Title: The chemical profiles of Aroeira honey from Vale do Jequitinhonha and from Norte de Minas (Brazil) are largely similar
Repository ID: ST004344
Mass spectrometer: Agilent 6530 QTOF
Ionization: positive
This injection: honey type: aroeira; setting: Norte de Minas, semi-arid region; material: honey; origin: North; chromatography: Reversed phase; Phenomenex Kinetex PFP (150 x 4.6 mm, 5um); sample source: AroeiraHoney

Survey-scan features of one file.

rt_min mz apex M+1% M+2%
5.23 236.152 1.1e3 - -
5.23 259.078 1.0e3 - -
5.24 506.187 2.8e3 30 -
5.24 134.942 1.2e3 - -
5.24 243.942 1.1e3 - -
5.25 313.178 9.8e2 - -
5.26 140.956 1.4e3 - -
5.26 296.111 1.1e3 - -
5.27 136.072 1.5e3 - -
5.27 295.161 1.4e3 - -
5.27 174.992 1.2e3 - -
5.28 141.959 1.5e3 - -
5.28 382.150 1.1e3 - -
5.28 127.074 1.0e3 - -
5.28 314.123 1.0e3 - -
5.28 339.125 9.6e2 - -
5.29 150.091 3.4e3 - -
5.29 126.967 1.1e3 - -
5.30 392.289 1.2e3 - -
5.30 114.970 1.0e3 - -
5.31 122.966 1.6e3 - -
5.31 296.114 1.3e3 - -
5.31 203.079 1.2e3 - -
5.31 166.959 1.1e3 - -
5.32 241.155 2.5e3 - -
5.32 109.944 1.5e3 - -
5.32 265.026 1.2e3 - -
5.33 158.061 1.7e3 - -
5.33 175.087 1.4e3 - -
5.33 130.065 1.3e3 - -
5.33 105.034 1.1e3 - -
5.33 329.172 2.0e3 - -
5.33 315.157 2.0e3 - -
5.33 111.044 1.4e3 - -
5.33 943.990 1.3e3 - -
5.33 133.066 1.2e3 - -
5.33 219.048 1.2e3 - -
5.34 120.954 2.3e3 - -
5.34 152.982 1.4e3 - -
5.34 185.041 1.0e3 - -
5.34 255.272 9.6e2 - -
5.36 273.186 1.7e3 - -
5.37 295.163 1.4e3 - -
5.37 115.040 1.1e3 - -
5.37 236.150 9.9e2 - -
5.38 230.139 1.0e3 - -
5.38 170.996 1.4e3 - -
5.38 114.952 1.2e3 - -
5.38 250.089 1.2e3 - -
5.38 135.044 1.0e3 - -
5.38 234.151 1.0e3 - -
5.39 129.102 1.2e3 - -
5.39 402.359 1.1e3 - -
5.39 114.948 1.1e3 - -
5.40 273.183 1.7e3 - -
5.40 112.956 1.6e3 - -
5.41 102.128 2.4e3 - -
5.41 456.207 1.5e3 29 -
5.41 332.171 1.3e3 - -
5.42 178.098 2.3e3 - -
5.42 441.802 1.1e3 - -
5.42 148.039 9.7e2 - -
5.43 237.087 3.5e3 18 -
5.43 127.039 2.4e3 - -
5.43 251.168 9.9e2 - -
5.43 233.156 2.1e3 - -
5.43 136.078 1.0e3 - -
5.44 279.159 2.0e3 28 -
5.44 128.050 1.8e3 - -
5.44 116.931 1.5e3 - -
5.44 145.049 1.1e3 - -
5.45 100.933 2.0e3 - -
5.45 118.065 1.4e3 - -
5.45 127.073 1.1e3 - -
5.45 325.274 1.1e3 - -
5.46 182.997 1.9e3 - -
5.46 265.022 1.5e3 - -
5.47 122.967 2.1e3 - -
5.47 140.957 1.4e3 - -
5.48 122.098 2.5e3 - -
5.48 109.944 1.4e3 - -
5.48 245.080 1.0e3 - -
5.49 193.931 1.1e3 - -
5.49 236.148 1.0e3 - -
5.49 194.083 9.8e2 - -
5.51 371.316 1.4e3 - -
5.52 122.054 1.2e3 - -
5.53 365.110 1.4e3 - -
5.53 221.093 1.3e3 - -
5.53 126.967 1.3e3 - -
5.54 405.129 1.3e3 - -
5.55 234.147 1.1e3 - -
5.55 115.931 1.0e3 - -
5.55 263.105 1.0e3 - -
5.56 152.057 4.3e3 - -
5.56 219.048 1.1e3 - -
5.56 392.289 9.6e2 - -
5.58 412.217 2.2e3 - -
5.58 320.120 1.6e3 - -
5.58 203.081 1.1e3 - -
